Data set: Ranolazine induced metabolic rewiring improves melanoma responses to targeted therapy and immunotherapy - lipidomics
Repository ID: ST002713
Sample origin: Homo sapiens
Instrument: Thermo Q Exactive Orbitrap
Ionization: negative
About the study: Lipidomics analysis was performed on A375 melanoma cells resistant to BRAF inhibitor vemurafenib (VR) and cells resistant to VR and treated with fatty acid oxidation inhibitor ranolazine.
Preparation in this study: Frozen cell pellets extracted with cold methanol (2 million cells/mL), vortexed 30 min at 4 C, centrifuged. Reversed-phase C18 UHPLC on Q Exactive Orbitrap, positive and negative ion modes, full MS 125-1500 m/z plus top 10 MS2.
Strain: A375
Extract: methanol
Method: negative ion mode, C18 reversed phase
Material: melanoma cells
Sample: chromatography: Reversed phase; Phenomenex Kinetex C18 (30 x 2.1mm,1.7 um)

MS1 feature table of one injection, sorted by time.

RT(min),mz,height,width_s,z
2.60,161.9125,3.9e4,7,-
2.60,266.9263,3.8e4,2,-
2.60,211.0970,3.7e4,14,-
2.60,339.1814,3.6e4,5,-
2.61,390.3084,1.5e5,3,-
2.61,454.1949,1.5e5,12,-
2.61,419.2397,1.3e5,5,-
2.61,432.1924,1.1e5,4,-
2.61,361.2476,7.9e4,3,-
2.61,566.3825,6.4e4,5,-
2.61,669.4589,6.3e4,5,-
2.61,379.3225,5.4e4,13,-
2.61,325.2385,5.2e4,19,-
2.61,355.1582,5.0e4,4,-
2.61,183.1383,4.5e4,24,-
2.61,227.1955,4.1e4,3,-
2.61,361.1500,4.0e4,5,-
2.61,195.1385,3.8e4,7,-
2.61,443.1928,3.4e4,4,-
2.61,655.4210,3.3e4,2,-
2.61,139.0752,3.3e4,10,-
2.61,169.1224,2.7e4,4,-
2.62,720.8975,1.2e5,3,2
2.62,355.2651,5.6e4,4,-
2.62,427.3068,4.3e4,13,-
2.63,192.8556,7.2e4,12,-
2.63,293.2490,6.3e4,9,-
2.63,487.2546,4.3e4,12,-
2.63,547.2764,3.8e4,6,-
2.63,413.3269,3.7e4,10,-
2.63,494.2241,3.5e4,5,-
2.63,191.9831,3.5e4,9,-
2.64,156.9800,1.7e5,29,-
2.64,407.2652,1.4e5,24,-
2.64,390.2732,1.0e5,3,-
2.64,160.9728,9.7e4,27,-
2.64,509.4213,8.5e4,38,-
2.64,390.0948,6.7e4,3,-
2.64,397.3689,5.9e4,7,-
2.64,427.1985,5.5e4,13,-
2.64,158.1259,5.1e4,58,-
2.64,340.2937,5.1e4,17,-
2.64,457.2811,4.8e4,6,-
2.64,443.1235,4.3e4,3,-
2.64,507.1503,4.1e4,3,-
2.64,401.2537,4.0e4,6,-
2.64,517.3012,3.9e4,4,-
2.64,443.2650,3.9e4,4,-
2.64,433.2436,3.7e4,13,-
2.64,342.2727,3.5e4,5,-
2.64,354.3095,3.4e4,4,-
2.65,389.2097,1.1e5,5,-
2.65,389.0810,6.1e4,8,-
2.65,427.3423,4.7e4,7,-
2.65,349.2360,4.6e4,3,-
2.65,389.3539,3.4e4,4,-
2.66,491.3589,1.7e5,4,1
2.66,600.5291,8.9e4,7,-
2.66,205.6340,5.6e4,3,-
2.66,660.5502,2.7e4,3,-
2.67,433.2075,5.0e4,11,-
2.67,201.9055,4.3e4,9,-
2.67,525.4163,4.0e4,6,-
2.68,146.8623,5.5e4,13,-
2.68,339.1453,3.0e4,5,-
2.68,209.9486,8.7e4,8,-
2.68,456.2385,6.6e4,3,-
2.68,567.3537,5.4e4,6,-
2.68,255.2548,4.0e4,5,-
2.69,467.2863,1.5e5,13,-
2.69,381.2292,1.3e5,4,-
2.69,415.3218,8.7e4,5,-
2.69,319.2645,7.7e4,3,-
2.69,585.5278,7.0e4,3,-
2.69,469.2446,6.7e4,5,-
2.69,421.3695,6.0e4,15,-
2.69,375.2937,4.8e4,10,-
2.69,207.1387,4.1e4,7,-
2.69,963.5836,4.1e4,7,-
2.69,255.2749,3.8e4,4,-
2.69,297.2071,3.5e4,7,-
2.70,477.3579,1.2e5,3,-
2.70,287.1867,4.9e4,24,-
2.70,462.2567,4.6e4,2,-
2.70,225.1491,4.2e4,3,-
2.70,197.1541,3.8e4,8,-
2.70,461.1162,3.3e4,2,-
2.71,917.4791,1.2e5,3,2
2.71,281.0703,9.0e4,7,-
2.71,467.4109,6.5e4,9,-
2.71,367.3218,5.8e4,18,-
2.71,329.2334,5.1e4,21,-
2.71,511.4363,4.8e4,19,-
2.71,497.4221,4.6e4,10,-
2.71,415.2693,2.7e4,4,-
2.72,297.0473,1.7e5,4,-
2.72,165.8364,6.1e4,17,-
2.72,341.1609,4.8e4,9,-
2.72,282.2442,3.6e4,6,-
2.73,418.2877,1.0e5,3,-
2.73,437.4000,8.8e4,5,-
2.73,139.0058,7.8e4,14,-
2.73,535.1808,7.3e4,5,-
2.73,534.1827,7.0e4,3,-
2.73,493.4270,6.5e4,4,-
2.73,313.1295,6.2e4,29,-
2.73,309.1737,5.6e4,14,-
2.73,512.2354,5.4e4,8,-
2.73,515.4312,5.4e4,12,-
2.73,455.2298,5.3e4,17,-
2.73,315.0758,5.0e4,4,-
2.73,457.2804,4.6e4,6,-
2.73,217.0391,4.2e4,4,-
2.73,481.3893,4.0e4,8,-
2.73,233.1031,3.6e4,3,-
2.73,373.1501,3.6e4,22,-
2.74,245.1028,1.8e5,4,-
2.74,722.5995,1.7e5,3,-
2.74,470.2610,1.5e5,14,-
2.74,503.1263,1.4e5,14,1
2.74,158.9381,1.1e5,25,-
2.74,417.0850,1.0e5,2,-
2.74,418.2130,1.0e5,3,-
2.74,695.5650,9.8e4,5,-
2.74,400.3067,8.2e4,5,-
2.74,696.5681,8.1e4,3,-
2.74,529.4478,7.9e4,11,-
2.74,243.0873,7.4e4,24,-
2.74,839.4876,7.1e4,3,-
2.74,523.4727,6.9e4,13,-
2.74,534.2606,6.6e4,3,-
2.74,299.1138,5.6e4,32,-
2.74,367.2855,5.5e4,12,-
2.74,171.0654,5.5e4,13,-
2.74,479.4106,5.1e4,14,-
2.74,255.0874,5.1e4,29,-
2.74,202.9869,5.1e4,4,-
2.74,397.2248,4.7e4,4,-
2.74,158.9777,4.7e4,8,-
2.74,519.2803,4.5e4,6,-
2.74,413.1817,4.4e4,7,-
2.74,441.2865,4.3e4,10,-
2.74,493.3895,4.0e4,9,-
2.74,303.1452,4.0e4,3,-
2.74,229.0716,3.6e4,4,-
2.74,537.4529,3.6e4,11,-
2.74,339.1809,3.6e4,3,-
2.75,450.2572,1.0e5,2,-
2.75,482.2275,9.9e4,14,-
2.75,417.5551,7.5e4,3,-
2.75,416.4277,7.3e4,3,-
2.75,163.8393,5.8e4,16,-
2.75,197.1177,5.2e4,23,-
2.75,297.1709,5.0e4,11,-
2.75,1026.5796,4.8e4,8,-
2.75,285.0983,4.5e4,26,-
2.75,329.1243,4.4e4,16,-
2.75,454.3993,4.3e4,8,-
2.75,145.0859,4.2e4,6,-
2.75,475.2918,3.5e4,4,-
2.76,443.2426,9.6e4,7,-
2.76,405.2129,3.4e4,6,-
2.76,503.2505,3.2e4,7,-
2.77,471.2615,9.4e4,21,-
2.77,671.4173,8.0e4,2,-
2.77,457.2446,7.6e4,16,-
2.77,665.4399,5.3e4,2,-
2.77,395.2436,5.0e4,5,-
2.77,143.0451,3.2e4,6,-
2.78,947.5897,6.6e4,5,-
2.78,1010.5850,6.5e4,9,1
2.78,209.9486,5.7e4,4,-
2.78,389.2650,6.5e4,2,-
2.79,333.2801,1.2e5,4,-
2.79,439.4160,5.4e4,10,-
2.79,517.2653,4.1e4,13,-
2.79,244.8971,4.0e4,2,-
2.79,403.2707,4.0e4,14,-
2.80,691.4561,1.1e5,3,-
2.80,805.4889,5.6e4,6,-
2.80,391.1978,5.1e4,27,-
2.80,373.2238,4.8e4,12,-
2.80,299.2229,4.5e4,9,-
2.80,447.2241,4.2e4,2,-
2.80,197.1541,4.0e4,3,-
2.80,256.1998,4.0e4,5,-
2.80,579.4995,3.8e4,3,-
2.80,383.2431,3.6e4,4,-
2.81,351.2521,1.8e5,5,-
2.81,341.2229,1.5e5,4,-
2.81,965.5171,9.9e4,3,-
2.81,447.2720,8.8e4,4,-
2.81,495.2629,5.7e4,3,-
2.81,195.1385,4.1e4,13,-
2.81,200.1296,3.9e4,2,-
2.81,275.1140,3.5e4,4,-
2.82,817.5034,1.7e5,4,1
2.82,459.2245,1.3e5,7,1
2.82,381.2417,1.1e5,3,-
2.82,757.9163,9.4e4,2,-
